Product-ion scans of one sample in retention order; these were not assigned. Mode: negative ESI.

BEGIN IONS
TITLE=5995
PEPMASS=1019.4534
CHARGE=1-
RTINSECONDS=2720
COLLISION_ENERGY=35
825.356 2
843.403 100
1001.524 4
END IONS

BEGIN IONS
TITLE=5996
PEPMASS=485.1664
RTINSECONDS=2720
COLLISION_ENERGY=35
157.156 11
160.936 24
175.056 46
268.986 4
291.119 8
309.147 31
337.224 8
341.264 5
367.346 15
378.988 8
382.951 5
387.328 4
393.199 4
395.086 4
399.293 9
417.213 5
423.267 12
425.191 64
437.232 9
439.019 5
441.216 23
467.264 100
END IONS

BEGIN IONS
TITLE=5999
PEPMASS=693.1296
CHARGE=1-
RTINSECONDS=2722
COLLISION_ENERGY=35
402.450 3
517.515 4
518.344 5
532.380 3
535.984 7
557.332 5
573.375 4
578.402 3
583.282 4
601.310 16
615.280 9
633.231 67
634.236 9
643.293 34
644.215 4
650.028 33
655.770 3
657.106 4
661.256 45
662.306 8
675.321 100
676.336 23
END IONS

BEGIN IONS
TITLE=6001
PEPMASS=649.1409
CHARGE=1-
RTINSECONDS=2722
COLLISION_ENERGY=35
269.064 100
630.144 2
END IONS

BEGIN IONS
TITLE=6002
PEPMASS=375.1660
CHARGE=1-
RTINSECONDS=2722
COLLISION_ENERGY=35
157.122 19
160.871 15
178.880 22
213.135 72
217.160 28
268.883 18
275.249 32
281.156 11
287.241 39
311.312 28
315.384 62
317.383 100
327.104 30
329.369 85
333.177 17
344.107 21
356.684 40
357.656 31
END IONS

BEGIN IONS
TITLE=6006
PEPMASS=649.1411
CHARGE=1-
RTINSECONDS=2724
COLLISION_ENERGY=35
269.055 100
630.229 3
END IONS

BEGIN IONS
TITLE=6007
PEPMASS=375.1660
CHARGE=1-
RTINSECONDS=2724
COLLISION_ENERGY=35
230.217 96
284.949 42
287.069 48
315.347 92
329.237 62
331.146 100
333.164 93
345.197 35
349.125 46
360.060 83
END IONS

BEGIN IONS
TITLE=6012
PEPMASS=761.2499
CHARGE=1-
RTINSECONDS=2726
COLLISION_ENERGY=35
555.311 3
599.257 100
641.271 8
671.218 4
701.193 13
END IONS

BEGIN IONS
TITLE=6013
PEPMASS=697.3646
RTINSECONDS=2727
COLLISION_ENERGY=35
359.315 32
503.495 3
521.344 38
591.402 3
617.525 5
635.327 2
637.495 9
649.413 4
653.338 4
661.334 8
667.309 20
678.544 24
679.392 100
END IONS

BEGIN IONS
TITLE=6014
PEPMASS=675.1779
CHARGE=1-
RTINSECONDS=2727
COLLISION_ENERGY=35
334.903 27
417.296 20
446.965 13
466.308 13
497.318 20
498.495 97
499.447 40
511.176 15
512.452 32
513.349 29
528.185 13
535.487 17
565.339 24
585.362 40
586.294 15
589.544 30
615.257 61
639.526 15
643.214 100
652.781 25
656.606 47
657.296 42
END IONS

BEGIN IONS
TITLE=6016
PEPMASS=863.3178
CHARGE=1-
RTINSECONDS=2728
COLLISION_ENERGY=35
300.132 2
305.966 4
327.179 11
345.282 13
387.141 100
477.182 6
516.123 2
556.196 5
686.806 6
687.884 2
700.556 4
729.686 2
745.356 2
747.048 3
757.303 3
764.982 4
801.411 9
818.310 7
819.196 16
844.371 13
845.418 16
END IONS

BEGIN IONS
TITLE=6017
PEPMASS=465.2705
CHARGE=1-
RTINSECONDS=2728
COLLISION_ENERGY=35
285.221 33
303.263 100
327.159 3
447.348 40
END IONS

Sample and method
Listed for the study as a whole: Petroselinum crispum, blank sample
Instrument: LTQ-FT (Thermo Fisher Scientific)
Sample: tissue: shoot; cultivar: Paramount; treatment: greenhouse grown
Dataset: LC-MS analysis of parsley
